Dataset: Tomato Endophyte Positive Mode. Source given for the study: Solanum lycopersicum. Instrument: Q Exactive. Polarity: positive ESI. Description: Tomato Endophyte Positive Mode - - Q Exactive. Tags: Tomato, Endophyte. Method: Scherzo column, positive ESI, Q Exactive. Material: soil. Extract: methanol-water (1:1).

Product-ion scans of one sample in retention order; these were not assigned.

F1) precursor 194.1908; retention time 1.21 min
Low: 107.049
Mid: 135.044
High: 194.191

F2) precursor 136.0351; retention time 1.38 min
Low: 76.933	78.997	91.054	94.944	108.081	111.024	117.960	119.035	121.966	131.019	132.965
Mid: 97.008	99.003	113.019	136.035
High: 122.019

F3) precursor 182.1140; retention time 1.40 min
Low: 73.029	81.070	84.960	98.976	105.963	116.986	131.953	134.997	136.076	140.071	156.998	159.093	164.071	165.055	177.005
Mid: 116.966	130.982	144.998	154.087	176.981	182.116
High: 159.013

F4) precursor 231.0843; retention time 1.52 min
Low: 84.960	119.086	143.002	158.997	161.012	182.962
Mid: 186.991	205.002
High: 231.084

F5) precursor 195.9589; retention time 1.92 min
Low: 79.054	80.050	81.034	81.070	89.060	93.070	95.086	122.060	136.047	137.047	138.066	140.071	150.055	150.091	154.932	168.102	178.086	192.964	195.959
High: 172.943	190.953

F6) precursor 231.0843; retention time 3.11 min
Low: 84.960	113.964	116.953	128.951	143.001	146.961	158.997	188.814	192.946	210.957
Mid: 161.012	186.992	205.003
High: 231.084

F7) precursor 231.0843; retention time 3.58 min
Low: 84.960	182.962	186.993	192.946	207.973
Mid: 158.997	161.013	205.002
High: 231.084

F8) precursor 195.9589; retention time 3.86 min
Low: 79.055	80.050	81.034	81.070	91.054	93.070	95.049	115.964	122.060	135.044	136.048	137.048	138.066	150.091	154.932	168.102	178.087	190.984	192.963	195.959
High: 172.943	190.954

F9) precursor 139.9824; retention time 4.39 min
Low: 74.097	98.956	98.984	112.076	122.060
Mid: 80.945	94.065	139.982
High: 116.966

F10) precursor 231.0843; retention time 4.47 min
Low: 84.960	86.097	158.997	161.013	179.024	184.957	207.974
Mid: 186.992	205.003
High: 231.084

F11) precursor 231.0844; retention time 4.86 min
Low: 84.960	95.019	112.076	143.002	152.986	158.997	161.013	163.174	166.949	167.181	192.947	207.973
Mid: 86.097	186.992	205.002
High: 231.084

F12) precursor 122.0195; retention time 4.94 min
Low: 78.997	79.054	80.945	93.070	94.065	99.003	104.009	105.070	120.024
Mid: 97.008	116.966
High: 122.020

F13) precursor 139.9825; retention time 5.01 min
Low: 74.097	80.945	95.013	98.956	112.076	122.060
Mid: 94.065	139.982
High: 116.966

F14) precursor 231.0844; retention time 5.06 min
Low: 84.960	95.013	110.112	158.997	182.962	192.946	210.957
Mid: 161.013	186.992	205.003
High: 231.084

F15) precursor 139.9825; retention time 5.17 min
Low: 74.097	95.013	98.956	122.060
Mid: 80.945	94.065	139.982
High: 116.966

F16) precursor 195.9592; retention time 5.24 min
Low: 80.050	81.034	81.070	91.054	93.070	115.964	135.044	136.048	137.048	137.060	138.067	150.092	154.932	168.102	178.087	190.985	192.965	195.959
High: 172.943	190.953

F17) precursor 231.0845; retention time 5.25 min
Low: 83.916	84.960	121.064	153.856	158.997	184.956	192.946	200.219	207.973
Mid: 161.012	186.991	205.003
High: 231.084

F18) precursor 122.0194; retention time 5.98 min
Low: 78.997	79.055	80.945	93.070	94.065	99.004	104.009	105.070	120.024
Mid: 97.008	116.966
High: 122.019

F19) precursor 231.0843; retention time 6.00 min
Low: 84.960	86.060	120.981	140.986	177.007	192.911	192.946	207.973	210.956
Mid: 158.996	161.013	186.992	205.002
High: 231.084

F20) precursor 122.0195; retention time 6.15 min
Low: 78.997	79.055	80.945	93.070	94.065	98.956	99.004	104.009	105.070	120.024
Mid: 97.008	116.966
High: 122.019

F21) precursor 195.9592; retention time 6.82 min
Low: 81.034	91.054	93.070	109.065	135.044	136.048	137.048	137.060	138.066	150.092	154.932	168.103	178.087	190.985	192.963	195.959
High: 172.943	190.954

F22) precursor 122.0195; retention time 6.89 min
Low: 78.997	80.945	93.070	94.065	99.003	104.009	105.070	120.024
Mid: 97.008	116.966
High: 122.019

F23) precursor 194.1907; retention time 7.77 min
Low: 107.049
Mid: 135.044
High: 194.191

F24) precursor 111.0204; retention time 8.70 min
Low: 78.999	83.049	89.002	93.070	106.015
High: 88.004	97.010

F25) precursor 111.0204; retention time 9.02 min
Low: 79.018	83.049	89.002	93.070	102.956	106.015
High: 88.004	97.010

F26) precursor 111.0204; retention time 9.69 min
Low: 83.049	87.004	89.002	93.070	106.015
High: 88.004	97.010

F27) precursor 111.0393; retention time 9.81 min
Low: 87.004	89.002	106.015
High: 88.004	97.010

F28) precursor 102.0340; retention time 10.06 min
Low: 74.976	85.029
Mid: 70.013	88.023
High: 79.018

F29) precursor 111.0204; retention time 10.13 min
Low: 83.049	87.004	89.002	106.015
High: 88.004	97.010

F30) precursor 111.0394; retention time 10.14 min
Low: 83.049	87.004	89.002	106.015
High: 88.004	97.010

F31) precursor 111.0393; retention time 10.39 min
Low: 87.004	89.002	106.015
High: 88.004	97.010

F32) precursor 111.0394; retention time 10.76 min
Low: 78.999	87.004	89.002	106.015
High: 88.004	97.010

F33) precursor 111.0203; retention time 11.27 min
Low: 78.999	83.049	87.004	89.002	98.007	106.015
High: 88.004	97.010

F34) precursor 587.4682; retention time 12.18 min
Mid: 79.055	83.086	91.054	95.086	97.101	107.086	121.101	131.086	145.101	159.117	161.133	257.190	333.242
High: 81.070	93.070	105.070	119.086	133.101	147.117	259.205	311.257	587.475

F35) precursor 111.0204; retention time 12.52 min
Low: 87.004	89.002	93.070	106.015
High: 88.004	97.010

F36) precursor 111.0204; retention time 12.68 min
Low: 78.999	83.049	87.004	89.002	93.070	106.015
High: 88.004	97.010

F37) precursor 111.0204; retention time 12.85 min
Low: 87.004	89.002	93.070	106.015
High: 88.004	97.010

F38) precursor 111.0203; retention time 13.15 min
Low: 83.049	87.004	89.002	93.070	106.015
High: 88.004	97.010

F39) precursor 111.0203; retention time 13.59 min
Low: 87.004	89.002	93.070	106.015
High: 88.004	97.010

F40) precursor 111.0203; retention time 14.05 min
Low: 70.066	87.004	89.002	93.070	106.015
High: 88.004	97.010

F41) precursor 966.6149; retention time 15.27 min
Low: 94.096	199.058	211.131	251.077	254.818	290.268	375.895	432.273	450.284	457.962	582.366	602.404
Mid: 217.069	262.142	387.201
High: 966.615

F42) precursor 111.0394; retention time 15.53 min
Low: 78.999	87.004	89.002	106.015
High: 88.004	97.010

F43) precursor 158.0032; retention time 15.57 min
Low: 78.997	112.076	112.112	120.024	128.951	134.972	146.961	148.019
Mid: 106.992
High: 97.008	125.003

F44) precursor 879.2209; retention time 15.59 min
Low: 270.053	316.058
Mid: 315.050	527.156
High: 331.082

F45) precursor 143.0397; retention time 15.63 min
Low: 70.013	78.997	84.960	97.028	101.071	102.013	102.971	116.972	118.968	120.981	125.024	138.034
Mid: 79.018	88.023	97.008
High: 120.024

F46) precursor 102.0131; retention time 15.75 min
Low: 74.976	78.997	85.029
Mid: 70.013	88.023
High: 79.018	97.008

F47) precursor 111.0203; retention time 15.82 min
Low: 70.942	79.018	83.049	87.004	88.952	89.002	98.007	106.015
High: 88.004	97.010

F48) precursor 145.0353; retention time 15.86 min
Low: 71.050	78.997	127.039	145.035
Mid: 97.008	99.044	121.966
High: 122.019

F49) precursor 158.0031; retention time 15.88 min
Low: 72.937	78.997	84.045	90.948	112.076	112.112	125.961	128.951	134.972	146.962	148.019
Mid: 106.992
High: 97.008	125.003

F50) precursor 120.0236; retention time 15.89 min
Low: 78.931	96.941	102.013
Mid: 78.997	102.091
High: 97.008	120.024

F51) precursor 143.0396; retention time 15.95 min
Low: 78.997	79.018	84.960	88.023	102.013	125.023	138.034
Mid: 97.008
High: 120.024
